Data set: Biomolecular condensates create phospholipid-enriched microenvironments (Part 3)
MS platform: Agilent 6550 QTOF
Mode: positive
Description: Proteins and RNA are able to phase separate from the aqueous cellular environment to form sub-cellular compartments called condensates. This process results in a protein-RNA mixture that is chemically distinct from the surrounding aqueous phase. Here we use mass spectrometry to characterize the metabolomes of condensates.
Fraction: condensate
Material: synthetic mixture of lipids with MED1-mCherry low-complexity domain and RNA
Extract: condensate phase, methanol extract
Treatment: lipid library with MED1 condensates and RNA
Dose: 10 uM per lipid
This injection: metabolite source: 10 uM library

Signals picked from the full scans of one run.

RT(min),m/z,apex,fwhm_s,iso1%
8.16,424.270,6.7e4,9,-
8.16,230.064,5.3e4,21,-
8.16,59.059,4.9e4,192,-
8.26,315.081,1.9e6,59,11
8.26,237.113,3.0e5,83,15
8.26,622.445,6.3e4,12,39
8.26,652.412,5.5e4,13,31
8.27,343.296,2.9e5,10,20
8.27,235.180,6.5e4,63,-
8.29,177.088,4.1e4,38,-
8.31,321.130,2.3e6,30,12
8.31,317.084,4.2e4,69,-
8.32,343.112,1.0e5,17,14
8.32,332.184,4.0e4,25,-
8.34,347.183,7.3e4,25,23
8.36,333.168,9.3e4,21,21
8.37,221.118,9.7e4,87,-
8.37,790.633,7.7e4,12,53
8.46,482.325,5.4e4,11,28
8.47,734.572,2.7e6,12,42
8.47,812.548,3.4e5,12,47
8.51,274.104,5.0e4,24,-
8.54,294.205,1.9e5,75,-
8.54,178.071,9.4e4,20,10
8.54,251.237,8.4e4,90,-
8.54,223.206,5.6e4,93,-
8.54,208.158,4.2e4,9,-
8.56,180.087,8.0e5,9,8
8.56,311.187,4.1e5,45,20
8.56,225.149,3.3e5,71,16
8.56,325.202,3.0e5,70,20
8.56,209.118,5.9e4,72,20
8.56,219.138,4.9e4,43,-
8.56,208.155,4.3e4,8,-
8.56,249.108,4.3e4,15,-
8.56,237.221,4.2e4,84,-
8.57,306.130,5.4e4,16,-
8.61,118.086,6.7e4,8,-
8.62,700.423,6.8e5,5,39
8.62,650.477,3.2e5,7,36
8.79,1244.888,1.1e6,19,39
8.84,1243.884,1.6e6,19,-
8.89,622.447,1.3e7,31,35
8.95,1131.756,5.2e4,8,64
8.99,510.320,4.7e5,9,25
8.99,644.426,8.5e4,10,33
9.04,355.011,6.1e4,10,-
9.05,120.065,4.5e4,9,-
9.09,700.424,9.5e5,14,41
9.12,187.071,5.1e4,14,-
9.15,349.018,4.5e5,12,14
9.15,220.094,4.2e4,13,-
9.17,321.130,3.1e6,17,12
9.17,310.202,1.7e5,18,-
9.18,209.118,5.2e4,19,-
9.18,306.130,5.2e4,16,-
9.18,219.137,4.9e4,17,-
9.20,293.099,1.3e6,13,12
9.20,293.176,8.1e5,19,19
9.20,311.186,4.1e5,16,21
9.20,225.149,3.6e5,21,15
9.20,325.201,3.1e5,19,22
9.20,237.112,2.8e5,20,15
9.20,616.328,1.5e5,7,32
9.20,277.182,4.1e4,22,-
9.20,235.093,4.0e4,15,-
9.22,538.352,7.7e5,8,28
9.22,132.065,1.8e5,14,6
9.22,294.205,1.7e5,21,20
9.22,315.080,1.3e5,14,11
9.22,221.117,9.8e4,23,-
9.22,251.237,7.6e4,24,21
9.22,351.227,5.0e4,17,31
9.23,118.050,8.4e4,14,-
9.23,223.205,5.4e4,26,21
9.23,333.168,4.3e4,15,22
9.25,164.092,8.6e4,6,-
9.27,524.335,1.0e5,7,26
9.27,343.111,9.1e4,21,15
9.28,588.298,9.8e5,6,30
9.30,307.115,1.9e6,6,12
9.30,329.096,1.7e5,6,13
9.30,1131.757,5.8e4,6,63
9.32,532.302,1.3e5,8,26
9.42,510.322,1.7e7,19,27
9.42,1019.634,3.0e6,13,52
9.55,838.409,1.8e5,9,38
9.58,588.298,4.8e5,9,30
9.60,263.088,2.9e5,11,10
9.60,326.378,5.3e4,10,-
9.61,201.087,5.3e4,17,-
9.63,249.109,7.6e5,11,11
9.63,622.445,1.7e5,20,34
9.63,203.103,1.3e5,16,-
9.63,205.082,6.6e4,18,-
9.65,329.096,2.0e6,15,12
9.65,261.108,7.2e4,18,-
9.66,360.363,3.5e5,11,27
9.66,343.111,7.2e4,32,-
9.68,307.115,1.6e7,18,13
9.68,174.076,8.1e4,18,-
9.70,385.091,1.0e5,15,-
9.70,315.081,8.7e4,6,-
9.71,293.099,6.3e5,7,-
9.71,127.050,2.1e5,9,-
9.71,570.473,5.8e4,12,37
9.71,310.202,5.0e4,35,-
9.71,306.130,4.5e4,14,-
9.73,321.130,1.3e6,18,13
9.73,225.149,1.8e5,37,16
9.73,325.201,1.3e5,38,22
9.73,237.112,1.3e5,35,15
9.73,203.067,6.6e4,8,-
9.73,221.117,6.1e4,37,-
9.73,134.060,5.1e4,9,-
9.75,293.175,3.7e5,34,19
9.75,311.186,1.2e5,34,-
9.75,294.205,8.7e4,36,-
9.75,160.060,5.3e4,21,-
9.75,351.228,5.2e4,16,-
9.75,251.237,4.7e4,37,-
9.75,266.212,4.5e4,27,-
9.75,423.431,4.3e4,9,-
9.76,332.331,2.0e5,10,25
9.80,314.097,5.2e5,10,14
9.81,292.115,7.5e6,9,11
9.81,295.203,8.1e4,18,17
9.81,188.103,5.8e4,8,-
9.81,542.442,4.2e4,11,36
9.83,395.400,6.2e4,10,28
9.86,217.082,3.4e5,11,10
9.86,189.087,4.4e4,13,-
9.89,304.300,5.7e4,11,27
9.91,574.319,7.0e5,17,31
9.98,219.174,9.2e4,11,23
9.98,316.321,5.6e4,10,-
9.98,402.358,5.4e4,10,26
9.99,400.379,1.1e5,9,26
9.99,309.094,6.3e4,6,-
10.01,524.372,1.6e5,7,25
10.01,230.248,4.2e4,8,-
10.01,59.059,4.0e4,8,-
10.04,288.290,1.6e5,8,19
10.04,824.429,8.6e4,12,38
10.06,279.207,4.9e5,7,18
10.06,372.348,1.1e5,8,23
10.08,155.081,6.4e4,8,-
10.09,518.322,6.9e4,19,27
10.11,554.394,1.3e5,17,27
10.18,991.676,3.5e6,12,52
10.26,496.343,1.6e7,31,28
10.29,574.319,4.4e5,8,31
10.29,295.202,4.5e4,19,-
10.31,284.332,4.1e4,9,-
10.32,810.405,7.5e4,8,49
10.32,556.307,5.6e4,10,32
10.36,277.192,2.9e6,13,16
10.36,125.071,1.6e5,10,-
10.36,607.159,1.3e5,8,36
10.39,130.159,5.4e5,10,9
10.44,199.119,8.5e4,9,-
10.44,234.109,7.1e4,10,-
10.46,307.115,5.4e6,11,11
10.46,321.130,7.7e5,12,13
10.46,292.114,1.4e5,15,-
10.46,335.233,1.4e5,15,21
10.46,329.096,9.3e4,8,-
10.47,138.091,5.0e4,8,-
10.47,189.087,4.7e4,13,-
10.47,478.329,4.2e4,10,-
10.49,118.086,8.8e4,16,-
10.49,139.123,4.1e4,11,-
10.51,235.180,1.3e5,8,17
10.51,325.201,8.4e4,17,-
10.51,237.113,7.1e4,17,-
10.51,311.186,6.9e4,19,-
10.52,173.092,5.1e4,16,-
10.54,299.106,6.4e4,8,-
10.56,210.134,3.0e6,6,9
10.57,338.292,5.2e4,10,-
10.57,187.108,4.9e4,5,-
10.57,239.176,4.2e4,5,-
10.57,226.192,3.9e4,5,-
10.59,122.082,3.8e5,8,-
10.59,331.046,1.0e5,15,-
10.59,60.055,8.9e4,7,-
10.59,124.087,4.0e4,12,-
10.61,352.150,3.8e5,8,14
10.61,440.278,6.6e4,12,-
10.61,682.185,5.6e4,6,-
10.61,254.161,5.2e4,4,-
10.61,143.118,4.0e4,4,-
10.62,122.096,6.9e5,6,9
10.62,623.137,3.7e5,14,22
10.62,915.227,1.9e5,14,34
10.62,192.160,1.3e5,6,-
10.64,365.167,5.8e4,9,-
10.66,351.153,9.4e5,9,-
10.66,59.060,1.7e5,10,-
10.67,315.081,1.1e6,9,10
10.71,202.181,4.9e4,5,-
10.82,132.066,1.1e5,18,-
10.82,247.093,6.8e4,26,-
10.86,293.101,2.3e7,32,20
10.87,160.061,3.5e5,17,-
10.97,235.093,3.4e6,6,8
10.97,496.340,1.3e5,12,28
10.97,331.045,1.1e5,7,-
11.10,187.072,1.4e6,11,8
11.12,249.109,1.7e5,10,13
11.17,118.086,3.0e5,36,6
11.25,177.087,1.6e5,9,-
11.25,294.205,8.1e4,20,-
11.30,384.216,4.2e5,10,18
11.34,294.194,8.8e4,9,-
11.40,352.155,5.4e4,135,-
11.48,351.152,3.6e5,131,-
11.77,370.164,2.1e6,10,15
11.77,191.103,1.2e5,10,8
11.77,448.140,1.1e5,11,21
11.77,428.216,4.6e4,11,-
11.86,277.190,1.2e5,69,-
12.03,59.060,3.0e5,175,3
12.03,365.167,2.7e5,148,17
12.03,189.087,1.4e5,193,9
12.03,148.097,5.6e4,10,-
12.05,351.228,2.5e5,181,-
12.05,335.233,4.9e4,181,-
12.05,173.092,4.2e4,149,-
12.06,177.088,1.2e6,9,6
12.06,368.255,7.4e4,150,-
12.13,352.232,5.5e4,181,-
12.21,205.119,8.5e4,10,-
12.41,369.240,1.8e5,173,-
12.41,184.133,4.0e4,11,-
12.43,283.203,5.0e4,118,-
12.59,129.066,6.0e5,19,7
12.74,383.254,1.4e5,183,-
13.11,224.129,3.0e5,29,-
13.32,304.212,4.6e4,11,-
13.34,194.117,5.5e4,19,-
14.20,141.114,2.8e6,19,7
14.20,433.281,1.4e5,22,27
14.20,465.308,1.2e5,22,31
14.20,531.200,1.0e5,14,20
14.20,417.286,8.2e4,22,27
14.20,85.075,5.7e4,20,-
14.21,451.293,2.2e5,19,23
14.49,321.130,1.2e6,337,-
14.66,322.133,1.6e5,341,-
14.81,258.111,1.0e6,11,9
14.81,336.088,1.0e5,12,-
15.50,292.114,1.1e5,344,-
15.65,385.091,6.3e4,128,-
15.70,294.178,1.3e5,337,-
15.78,174.076,7.3e4,146,-
15.83,118.122,1.0e5,22,-
15.87,237.112,1.9e5,282,-
15.97,307.115,1.5e7,152,12
15.97,293.173,8.3e5,357,-
16.83,351.152,1.1e5,46,16
16.91,315.081,3.2e6,45,10
16.94,365.167,1.8e5,46,15
17.02,329.097,5.1e6,47,11
17.11,314.096,9.1e4,44,-
17.21,343.112,5.6e5,49,14
17.21,369.239,3.3e5,63,22
17.47,346.010,1.4e5,42,14
17.50,367.991,5.8e4,44,-
17.87,147.113,5.1e4,27,-
17.97,64.015,9.1e4,110,-
17.97,381.026,4.1e4,72,-
18.02,186.996,2.1e5,64,-
18.03,359.044,9.3e4,98,-
18.05,268.999,1.3e5,55,8
18.08,104.992,3.0e5,73,-
18.13,351.078,7.1e4,111,-
18.17,337.062,1.8e5,116,-
18.22,299.162,7.6e4,115,-
18.45,247.131,1.1e5,114,-
18.46,347.183,2.4e5,113,20
18.68,333.168,2.5e5,121,19
18.88,367.094,7.3e4,265,-
19.04,343.112,6.8e5,90,-
19.16,344.115,9.5e4,86,-
19.19,314.096,1.0e5,95,-
19.32,331.101,1.3e5,99,10
19.36,329.097,6.3e6,100,-
19.42,330.100,7.0e5,102,-
19.66,315.081,3.7e6,118,-
19.69,317.085,7.6e4,118,-
19.84,316.084,3.8e5,120,-
20.65,293.099,2.9e6,196,-
20.66,295.103,6.0e4,200,-
20.73,294.102,3.2e5,197,-
21.23,160.059,5.0e4,345,-
21.26,351.151,2.5e5,175,-
21.43,352.154,4.2e4,169,-
21.57,365.166,5.4e5,306,-
21.71,366.169,9.0e4,301,18
22.77,370.241,2.0e5,327,-
22.88,369.238,9.1e5,328,-
22.95,318.938,3.9e4,168,-
23.11,313.982,1.0e5,164,-
23.20,295.204,5.3e4,330,-
23.46,174.075,5.7e4,321,-
23.54,309.118,2.5e5,315,-
23.61,308.117,1.4e6,310,-
23.61,292.113,1.1e5,307,-
23.62,322.132,1.7e5,350,18
23.76,307.114,1.2e7,319,-
23.76,321.129,1.3e6,347,-
24.42,235.091,1.2e5,166,-
24.54,249.107,3.9e4,151,-
24.88,235.088,1.1e5,8,11
24.88,170.124,8.9e4,8,-
24.88,226.147,7.1e4,8,-
24.88,292.109,6.6e4,8,-
24.88,278.179,5.4e4,8,-
24.91,351.151,6.9e4,117,-
24.93,237.216,1.0e5,8,-
24.93,209.185,5.0e4,8,-
24.93,302.191,4.3e4,8,-
24.98,311.181,3.2e5,8,-
24.98,309.201,8.6e4,8,-
24.98,326.199,8.0e4,8,17
24.98,366.165,4.7e4,8,-
25.26,315.079,8.0e5,76,-
25.31,316.081,8.9e4,75,21
25.41,161.095,1.5e5,180,-
25.41,170.125,8.0e4,10,-
25.43,203.103,1.2e5,10,-
25.45,203.105,1.2e5,180,17
25.46,219.136,6.7e4,270,-
25.48,221.116,4.0e5,254,15
25.48,277.180,3.2e5,191,-
25.48,310.201,1.5e5,185,-
25.48,209.116,4.0e4,434,-
25.49,225.148,5.2e5,437,15
25.49,325.201,4.3e5,436,22
25.49,309.205,9.7e4,251,-
25.51,302.196,4.7e4,439,21
25.53,237.220,1.3e5,220,19
25.53,347.181,4.0e4,43,-
25.54,311.185,3.5e5,412,20
25.54,251.236,2.1e5,243,19
25.54,247.129,4.4e4,40,16
25.56,294.205,3.4e5,264,-
25.56,223.204,1.8e5,254,-
25.56,278.183,6.2e4,191,-
25.56,299.160,5.5e4,42,21
25.56,310.233,5.2e4,200,-
25.56,169.084,4.3e4,197,-
25.56,238.142,4.2e4,175,-
25.58,295.202,7.3e4,134,-
25.58,279.158,4.4e4,239,-
25.79,283.201,3.2e5,56,17
25.86,379.182,4.1e4,22,18
25.89,59.059,1.3e6,286,2
25.89,351.227,6.3e5,44,21
25.91,383.254,6.3e5,314,22
25.91,335.233,4.1e5,26,21
25.91,343.222,4.9e4,18,23
25.92,170.128,1.2e6,7,9
25.92,265.177,2.0e5,5,14
25.92,111.091,6.2e4,8,-
25.92,184.144,4.0e4,6,-
25.94,134.117,8.6e4,3,-
25.94,156.113,6.8e4,4,-
25.94,315.136,5.2e4,13,18
25.94,359.084,4.8e4,5,14
25.97,371.249,6.1e4,320,18
26.01,165.085,5.5e4,10,-
26.06,267.153,4.1e4,10,21
26.06,249.215,4.0e4,10,21
26.09,325.196,9.2e5,10,21
26.09,294.201,5.8e5,10,-
26.09,277.175,5.6e5,10,-
26.09,235.164,4.0e5,10,17
26.09,251.232,3.8e5,10,18
26.09,223.200,3.8e5,10,18
26.09,161.091,2.6e5,10,-
26.09,310.198,2.3e5,10,-
26.09,203.101,2.3e5,10,-
26.09,219.132,1.5e5,10,17
26.09,295.198,1.2e5,10,-
26.09,310.230,1.1e5,10,-
26.09,302.191,1.1e5,10,18
26.09,197.148,7.4e4,10,-
26.09,239.158,6.5e4,10,19
26.09,238.110,6.5e4,10,-
26.09,149.054,4.4e4,10,-
26.09,263.231,4.4e4,10,24
26.09,115.033,4.2e4,10,-
26.09,249.179,4.0e4,10,-
26.11,293.170,1.3e6,10,-
26.11,225.144,1.2e6,10,14
26.11,329.091,1.0e6,10,-
26.11,311.181,8.2e5,10,-
26.11,221.112,8.0e5,10,14
